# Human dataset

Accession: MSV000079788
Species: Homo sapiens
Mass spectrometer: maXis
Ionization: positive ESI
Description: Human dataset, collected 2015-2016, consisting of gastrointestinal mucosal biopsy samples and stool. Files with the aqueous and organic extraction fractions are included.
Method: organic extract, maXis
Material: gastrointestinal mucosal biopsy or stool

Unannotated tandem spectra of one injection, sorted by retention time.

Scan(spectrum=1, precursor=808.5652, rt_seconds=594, mzs=np.array([124.9959,146.9778,164.9865,184.0687,185.0706,465.2269,603.5197,604.5227,605.5276,625.5015,626.5049,627.5109,749.4921,750.4929,751.4967,808.5641]), intensities=np.array([24,582,23,999,31,28,165,69,24,330,157,37,318,178,29,445]))

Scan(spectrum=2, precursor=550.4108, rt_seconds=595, mzs=np.array([155.0087,155.0280,164.9813,176.9669,182.0053,184.0684,198.0537,264.2687,265.2633,378.3990,379.4002,396.4099,397.4175,476.3714,477.3753,506.3458,507.3620,550.4111]), intensities=np.array([114,66,61,76,72,106,62,82,78,999,191,292,115,112,67,139,104,151]))

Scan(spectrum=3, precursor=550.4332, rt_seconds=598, mzs=np.array([155.0122,178.9711,184.0757,211.0329,264.2713,264.3216,279.0029,334.1736,378.4171,379.4204,396.4270,397.4276,476.3979,477.3926,506.3736,532.4203,533.4320,550.4323]), intensities=np.array([89,95,78,64,98,59,78,65,999,209,139,128,163,66,73,113,88,248]))

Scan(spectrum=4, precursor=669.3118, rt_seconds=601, mzs=np.array([160.1852,181.0210,184.0666,245.0889,264.2591,283.0932,301.1468,313.1124,314.1111,369.1711,370.1732,501.1290,557.1931,558.1896,613.2523,614.2556,622.0107,669.3116]), intensities=np.array([83,576,174,139,150,93,285,164,98,999,231,102,256,158,724,351,139,687]))

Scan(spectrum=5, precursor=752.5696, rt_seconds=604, mzs=np.array([105.0723,121.1034,124.9993,184.0757,185.0785,203.1821,294.3178,307.3054,361.2783,362.2835,392.2982,393.2943,466.3301,577.5276,611.5527,613.5656,614.5618,749.6243]), intensities=np.array([43,36,36,999,180,48,37,54,409,173,139,62,30,69,66,105,31,33]))

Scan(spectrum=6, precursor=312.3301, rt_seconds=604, mzs=np.array([51.9930,100.0749,102.0914,113.0288,116.1076,121.1323,139.9669,144.1410,156.9804,161.0916,194.0782,196.1635,203.0580,212.1183,213.2035,250.2511,279.1367,312.3301]), intensities=np.array([26,26,26,35,146,34,27,32,27,26,26,37,33,38,27,26,26,999]))

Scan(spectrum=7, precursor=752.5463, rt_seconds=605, mzs=np.array([91.0525,107.0812,164.0039,184.0700,185.0728,186.0748,203.1769,294.3071,307.2950,330.2738,361.2671,362.2684,392.2862,504.3318,577.5105,578.5123,613.5427,749.6033]), intensities=np.array([46,65,44,999,201,86,63,86,79,68,444,103,129,44,67,57,115,68]))

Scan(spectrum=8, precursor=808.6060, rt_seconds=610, mzs=np.array([146.9858,147.9888,184.0782,263.2430,267.2770,465.2503,603.5504,604.5546,605.5566,625.5328,626.5363,627.5402,749.5282,750.5316,751.5352,808.6044]), intensities=np.array([999,23,512,24,20,43,256,108,23,571,221,58,415,192,44,587]))

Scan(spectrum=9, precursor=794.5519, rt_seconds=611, mzs=np.array([125.0026,146.9852,184.0778,185.0814,611.4805,612.4828,613.4932,655.5825,735.4763,736.4789,737.4896,794.5525]), intensities=np.array([26,53,999,87,268,129,54,20,187,94,37,96]))

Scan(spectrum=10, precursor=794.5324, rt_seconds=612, mzs=np.array([124.9989,146.9817,184.0735,185.0758,186.0785,611.4644,612.4689,613.4739,655.5644,735.4573,736.4586,737.4797,780.5537,794.5322]), intensities=np.array([28,82,999,90,25,350,107,33,46,171,109,29,23,110]))

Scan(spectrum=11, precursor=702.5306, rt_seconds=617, mzs=np.array([184.0683,185.0728,247.2363,257.2445,264.2615,279.2614,308.2892,313.2697,314.2690,339.2809,340.2867,364.2536,365.2596,466.3155,562.5157,563.5312,564.5252,565.5330]), intensities=np.array([999,48,31,32,63,65,29,174,49,377,50,54,28,31,45,139,51,36]))

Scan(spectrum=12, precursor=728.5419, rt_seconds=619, mzs=np.array([95.0809,121.0992,123.1131,135.1146,184.0677,185.0711,186.0730,294.3115,307.2908,337.2643,338.2679,339.2805,340.2842,390.2672,392.2799,393.2855,587.5204,589.5364]), intensities=np.array([65,83,111,68,483,59,89,63,100,999,290,831,289,81,227,97,124,62]))

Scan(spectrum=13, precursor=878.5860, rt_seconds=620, mzs=np.array([145.0433,184.0662,247.2305,252.2576,253.2589,264.2583,265.2608,282.2673,506.4756,507.4757,518.4720,519.4764,520.4835,521.4833,536.4830,537.4866,698.5300,860.5779]), intensities=np.array([33,345,44,140,42,999,211,163,92,55,361,204,111,39,503,215,118,71]))

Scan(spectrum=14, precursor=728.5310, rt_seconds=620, mzs=np.array([125.0924,125.1261,135.1093,149.1278,184.0657,263.2227,292.2893,294.3065,307.2863,337.2609,338.2647,339.2747,340.2774,390.2594,392.2756,587.5190,589.5258,591.5314]), intensities=np.array([79,81,192,80,619,87,99,76,143,999,219,814,277,117,287,170,86,78]))

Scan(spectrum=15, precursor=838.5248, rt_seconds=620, mzs=np.array([146.9770,184.0661,185.0671,565.3673,566.3655,567.3806,579.5110,651.5110,655.4651,689.3519,691.3658,748.4206,749.4301,750.4449,751.4355,779.4517,836.5801,838.5260]), intensities=np.array([143,999,48,78,51,53,103,45,86,79,56,127,68,116,42,59,50,124]))

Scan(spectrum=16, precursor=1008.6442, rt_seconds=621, mzs=np.array([184.0662,252.2586,264.2581,265.2608,282.2668,490.4796,502.4777,503.4854,504.4861,520.4872,521.4907,522.4935,538.5004,682.5325,683.5387,844.5846,990.6279,991.6467]), intensities=np.array([33,58,951,295,113,63,221,82,37,999,356,84,55,122,32,91,61,51]))

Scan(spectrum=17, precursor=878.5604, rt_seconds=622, mzs=np.array([184.0608,185.0625,252.2514,253.2599,264.2516,265.2554,282.2605,283.2580,506.4604,518.4588,519.4617,520.4724,536.4692,537.4704,538.4725,698.5100,860.5618,861.5540]), intensities=np.array([523,102,299,74,999,233,176,72,202,479,256,127,613,220,77,241,78,86]))

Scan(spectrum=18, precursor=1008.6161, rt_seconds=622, mzs=np.array([184.0613,252.2538,264.2515,265.2534,282.2585,283.2657,502.4645,504.4766,520.4742,520.5411,521.4784,522.4818,538.4851,682.5186,844.5576,845.5800,846.5868,990.6039]), intensities=np.array([68,45,999,163,150,75,124,59,866,46,357,72,87,49,58,42,45,84]))

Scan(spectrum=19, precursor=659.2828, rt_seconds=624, mzs=np.array([126.0551,144.0561,170.9927,184.0597,199.1020,241.1559,247.1127,273.9913,274.0644,291.2286,307.1809,321.1959,382.0159,453.4615,478.3224,582.2545,657.1566,659.2814]), intensities=np.array([44,103,41,162,48,46,42,45,44,62,44,46,44,48,41,45,49,999]))

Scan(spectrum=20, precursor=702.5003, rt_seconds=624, mzs=np.array([121.0937,155.0011,184.0614,185.0636,264.2520,265.2354,279.2502,308.2753,311.2379,313.2531,314.2600,339.2669,340.2738,341.2739,364.2375,561.4911,563.5044,564.5040]), intensities=np.array([37,44,999,61,39,53,106,42,86,242,51,414,116,44,72,58,205,130]))

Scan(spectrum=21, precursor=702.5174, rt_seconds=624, mzs=np.array([95.0785,104.1044,184.0666,185.0681,257.2324,265.2438,279.2556,313.2597,339.2767,340.2788,364.2455,365.2515,438.2814,520.4866,561.5062,562.5073,563.5171,564.5204]), intensities=np.array([33,28,999,80,28,39,50,80,407,97,40,41,42,34,51,34,133,65]))

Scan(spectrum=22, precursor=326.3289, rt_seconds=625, mzs=np.array([97.0602,103.0726,109.0953,155.0976,156.1316,158.1521,172.1637,186.1749,187.2152,207.1696,215.8855,230.2106,243.1914,256.2527,257.2613,260.9952,285.2678,326.3297]), intensities=np.array([126,126,144,129,127,126,131,187,118,131,116,138,115,575,133,120,213,999]))

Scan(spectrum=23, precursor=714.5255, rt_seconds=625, mzs=np.array([184.0653,250.2442,262.2421,263.2471,264.2564,272.2504,280.2538,281.2553,339.2835,504.4568,516.4583,517.4659,518.4676,534.4664,535.4685,577.4924,653.4434,696.5135]), intensities=np.array([999,153,937,132,51,49,110,49,65,96,176,89,65,157,77,78,53,79]))

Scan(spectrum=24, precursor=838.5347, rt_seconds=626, mzs=np.array([146.9769,184.0680,185.0701,567.3835,579.5184,652.5176,653.5294,655.4706,655.5538,656.4760,657.4735,776.5644,779.4570,780.4618,834.5804,835.5826,836.5878,838.5359]), intensities=np.array([161,999,87,36,122,35,56,210,67,120,43,45,90,68,38,88,57,122]))

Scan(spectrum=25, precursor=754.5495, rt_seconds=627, mzs=np.array([119.0796,133.0956,146.9776,184.0677,203.1764,287.2305,294.3083,307.2909,361.2640,362.2676,363.2781,389.2916,392.2813,393.2871,573.4724,611.5204,613.5419,614.5499]), intensities=np.array([42,46,69,999,69,41,51,82,514,71,53,40,146,78,57,50,177,43]))

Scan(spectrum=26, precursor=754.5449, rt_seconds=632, mzs=np.array([119.0831,124.9949,133.0977,145.0933,146.9763,149.1268,184.0663,203.1711,294.3059,307.2891,308.2927,361.2612,362.2632,389.2891,392.2763,611.5118,613.5327,614.5381]), intensities=np.array([42,42,42,52,58,46,999,85,46,85,43,350,162,43,123,52,79,58]))

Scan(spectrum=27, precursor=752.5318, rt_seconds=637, mzs=np.array([124.9940,133.0942,157.0942,184.0666,185.0690,203.1694,269.2182,294.3036,330.2700,331.2745,361.2608,362.2614,363.2708,389.2924,392.2770,611.5198,613.5378,749.5739]), intensities=np.array([27,29,39,999,134,29,23,30,34,22,209,62,26,23,55,25,60,33]))

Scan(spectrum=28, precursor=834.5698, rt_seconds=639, mzs=np.array([146.9760,184.0663,185.0675,629.5245,630.5276,649.4928,650.4994,651.5074,652.5114,655.4675,773.4833,774.5369,775.4971,776.4997,777.5134,779.4474,832.5527,834.5691]), intensities=np.array([304,999,105,76,34,55,49,218,78,31,34,43,180,92,37,34,38,279]))

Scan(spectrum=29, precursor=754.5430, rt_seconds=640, mzs=np.array([105.0639,124.9949,135.1109,146.9749,159.1117,161.1269,184.0664,185.0669,203.1712,294.3048,307.2863,361.2616,362.2631,389.2911,392.2774,611.5182,613.5350,614.5338]), intensities=np.array([37,46,42,47,39,35,999,55,40,52,57,436,113,51,126,38,101,46]))

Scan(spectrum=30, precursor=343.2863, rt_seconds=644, mzs=np.array([78.9367,95.0718,98.9834,99.0066,102.0901,104.1067,107.0887,121.1044,125.0002,163.0786,166.0590,166.1543,184.0733,185.0743,185.1015,256.2675,264.2691,265.2730]), intensities=np.array([22,22,28,23,32,42,22,29,150,22,25,27,999,59,24,33,622,243]))
